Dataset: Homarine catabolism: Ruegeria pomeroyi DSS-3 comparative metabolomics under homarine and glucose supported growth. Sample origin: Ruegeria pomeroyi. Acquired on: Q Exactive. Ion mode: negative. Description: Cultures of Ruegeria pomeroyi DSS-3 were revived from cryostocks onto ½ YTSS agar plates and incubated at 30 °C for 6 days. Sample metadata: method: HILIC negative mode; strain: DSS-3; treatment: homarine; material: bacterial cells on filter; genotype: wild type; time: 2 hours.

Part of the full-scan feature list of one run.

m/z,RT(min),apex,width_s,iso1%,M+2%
173.008,14.74,5.1e4,14,-,-
242.904,14.76,4.6e4,50,-,-
183.067,14.76,4.4e4,11,-,-
192.910,14.76,4.3e4,24,-,-
154.946,14.78,2.5e5,82,-,-
188.939,14.78,3.3e4,21,-,-
227.201,14.79,3.9e4,32,-,-
136.939,14.83,1.1e5,4,-,-
110.024,14.83,3.9e4,11,-,-
232.924,14.86,6.7e4,36,-,-
136.939,14.89,9.8e4,13,-,-
175.024,14.91,1.8e5,11,-,-
108.038,14.91,4.0e4,15,-,-
98.965,14.91,3.5e4,7,-,-
164.082,14.94,4.0e4,49,-,-
234.872,14.97,1.1e5,24,-,-
174.954,14.97,6.1e4,102,-,-
61.027,14.97,4.5e4,8,-,-
156.056,14.97,4.3e4,27,-,-
119.060,14.97,4.3e4,18,-,-
110.024,14.97,3.8e4,14,-,-
226.846,14.97,3.7e4,27,-,-
117.928,15.01,8.1e4,39,-,-
61.017,15.01,6.1e4,7,-,-
78.966,15.02,3.5e4,49,-,-
173.957,15.04,9.9e4,103,-,-
98.965,15.04,4.4e4,12,-,-
139.975,15.04,3.3e4,30,-,-
174.067,15.05,4.2e4,30,-,-
107.037,15.05,4.0e4,18,-,-
129.029,15.05,3.9e4,40,-,-
238.870,15.07,1.3e5,25,-,-
237.871,15.09,1.2e5,26,-,-
61.015,15.09,5.3e4,48,-,-
96.976,15.10,1.9e5,168,-,-
162.893,15.10,7.3e4,25,-,-
185.082,15.10,5.1e4,58,-,-
156.894,15.10,4.8e4,26,-,-
240.871,15.12,1.8e5,26,-,-
236.870,15.12,7.5e4,24,-,-
228.932,15.12,3.9e4,16,-,-
84.019,15.14,4.8e4,31,-,-
140.045,15.14,4.6e4,22,-,-
159.893,15.15,4.1e4,28,-,-
224.906,15.15,3.9e4,50,-,-
142.040,15.15,3.8e4,5,-,-
61.001,15.17,1.3e5,7,-,-
160.892,15.17,4.5e4,25,-,-
188.057,15.17,3.6e4,16,-,-
272.883,15.18,3.6e4,24,-,-
183.067,15.18,3.5e4,27,-,-
318.848,15.20,3.9e4,17,-,-
188.954,15.20,3.6e4,10,-,-
76.990,15.21,7.1e4,56,-,-
242.873,15.21,6.9e4,25,-,-
135.030,15.21,3.8e4,26,-,-
174.078,15.21,3.4e4,26,-,-
239.871,15.23,5.9e4,28,-,-
204.089,15.26,4.4e4,17,-,-
157.011,15.26,3.7e4,23,-,-
61.027,15.26,3.4e4,25,-,-
160.051,15.32,9.4e4,14,-,-
69.008,15.32,6.9e4,10,-,-
94.003,15.32,5.4e4,13,-,-
160.062,15.32,4.6e4,9,-,-
135.067,15.32,4.2e4,26,-,-
76.003,15.32,4.1e4,10,-,-
82.048,15.32,3.8e4,10,-,-
165.040,15.32,3.5e4,15,-,-
146.024,15.34,3.5e4,16,-,-
112.014,15.36,5.2e4,22,-,-
61.010,15.36,3.7e4,14,-,-
228.932,15.37,3.9e4,29,-,-
201.078,15.40,6.1e4,42,-,-
161.082,15.40,4.6e4,20,-,-
101.034,15.40,4.1e4,59,-,-
98.966,15.40,3.7e4,26,-,-
272.883,15.40,3.7e4,8,-,-
76.969,15.42,3.6e5,15,-,-
61.001,15.43,1.9e5,11,-,-
227.201,15.43,3.3e4,17,-,-
67.029,15.48,6.4e4,52,-,-
150.030,15.48,5.4e4,21,-,-
139.050,15.48,5.2e4,52,-,-
76.987,15.48,5.1e4,20,-,-
94.003,15.48,4.6e4,24,-,-
135.067,15.48,3.8e4,5,-,-
76.003,15.48,3.6e4,9,-,-
98.035,15.48,3.6e4,20,-,-
171.138,15.50,5.0e4,73,-,-
115.014,15.50,3.5e4,19,-,-
194.905,15.53,2.7e5,112,-,-
272.883,15.53,4.2e4,14,-,-
110.024,15.55,4.9e4,10,-,-
92.032,15.55,3.5e4,29,-,-
77.968,15.55,3.4e4,24,-,-
226.847,15.58,3.7e4,16,-,-
157.011,15.61,4.2e4,17,-,-
61.005,15.61,4.1e4,19,-,-
146.035,15.62,8.0e4,11,-,-
190.073,15.62,7.2e4,28,-,-
161.082,15.62,5.3e4,18,-,-
123.019,15.62,5.2e4,14,-,-
191.057,15.62,5.1e4,12,-,-
183.067,15.62,5.0e4,7,-,-
158.046,15.62,3.4e4,17,-,-
188.057,15.62,3.4e4,19,-,-
178.061,15.64,5.3e4,21,-,-
191.093,15.64,5.1e4,13,-,-
135.030,15.64,4.7e4,29,-,-
179.057,15.64,4.3e4,18,-,-
204.089,15.64,4.1e4,8,-,-
103.039,15.64,4.0e4,33,-,-
165.040,15.64,3.5e4,12,-,-
137.046,15.64,3.4e4,8,-,-
114.933,15.66,5.4e4,9,-,-
72.992,15.66,4.1e4,7,-,-
116.958,15.66,3.7e4,41,-,-
69.008,15.67,5.8e4,40,-,-
160.062,15.67,5.1e4,9,-,-
151.050,15.67,4.3e4,12,-,-
225.089,15.67,4.1e4,69,-,-
151.062,15.67,3.7e4,13,-,-
131.035,15.69,2.3e5,11,-,-
189.078,15.69,1.1e5,9,-,-
93.008,15.69,8.8e4,31,-,-
293.176,15.69,8.6e4,19,-,-
198.078,15.69,8.2e4,11,-,-
228.089,15.69,4.5e4,48,-,-
135.067,15.69,4.1e4,15,-,-
156.056,15.69,3.9e4,17,-,-
200.094,15.69,3.5e4,27,-,-
159.030,15.69,3.4e4,12,-,-
174.078,15.69,3.4e4,11,-,-
75.008,15.70,3.7e5,11,-,-
138.066,15.70,1.1e5,15,-,-
132.983,15.73,1.1e5,83,-,-
61.026,15.73,4.7e4,45,-,-
136.949,15.75,3.4e4,13,-,-
61.027,15.77,4.1e4,8,-,-
129.055,15.78,4.5e4,119,-,-
156.939,15.78,3.4e4,85,-,-
61.017,15.80,9.0e4,9,-,-
89.013,15.80,5.6e4,20,-,-
157.011,15.80,3.7e4,6,-,-
122.035,15.81,1.4e5,9,-,-
61.027,15.81,3.4e4,4,-,-
164.082,15.83,5.9e4,9,-,-
110.024,15.83,4.2e4,18,-,-
191.057,15.83,4.2e4,8,-,-
174.067,15.83,3.8e4,17,-,-
71.013,15.83,3.7e4,22,-,-
178.061,15.85,4.5e4,9,-,-
198.955,15.85,3.4e4,44,-,-
136.939,15.86,3.3e5,4,-,-
75.008,15.86,3.3e5,23,-,-
66.008,15.86,2.7e5,4,-,-
99.925,15.86,1.8e5,4,-,-
152.917,15.86,1.5e5,6,-,-
143.915,15.86,1.0e5,8,-,-
105.935,15.86,9.9e4,5,-,-
144.974,15.91,4.4e4,25,-,-
143.070,16.02,3.3e4,19,-,-
194.939,16.05,4.5e4,84,-,-
61.017,16.07,9.8e4,7,-,-
61.026,16.07,4.8e4,15,-,-
157.011,16.13,4.8e4,18,-,-
162.959,16.15,8.5e4,163,-,-
90.009,16.15,5.0e4,12,-,-
225.089,16.15,3.9e4,9,-,-
128.009,16.15,3.8e4,32,-,-
246.930,16.16,8.5e4,157,-,-
226.844,16.19,3.9e4,40,-,-
98.966,16.21,3.8e4,31,-,-
112.984,16.22,3.8e5,98,-,-
214.081,16.22,9.1e4,35,-,-
80.011,16.22,6.7e4,28,-,-
61.014,16.22,6.3e4,13,-,-
228.070,16.24,4.8e4,28,-,-
134.981,16.24,3.6e4,47,-,-
75.008,16.26,3.7e5,7,-,-
235.121,16.27,5.3e4,61,-,-
121.043,16.27,3.9e4,23,-,-
195.905,16.29,6.0e4,41,-,-
117.928,16.30,9.4e4,73,-,-
67.029,16.32,6.9e4,27,-,-
108.039,16.32,5.2e4,16,-,-
112.039,16.32,5.0e4,42,-,-
214.933,16.32,4.9e4,204,-,-
160.062,16.32,3.7e4,15,-,-
228.089,16.32,3.6e4,9,-,-
209.009,16.33,2.5e5,9,14,-
165.019,16.33,1.1e5,13,-,-
205.073,16.33,4.6e4,6,-,-
134.960,16.33,4.6e4,95,-,-
157.011,16.33,3.7e4,14,-,-
89.013,16.33,3.6e4,9,-,-
227.201,16.33,3.6e4,8,-,-
82.960,16.33,3.3e4,7,-,-
61.026,16.35,4.8e4,37,-,-
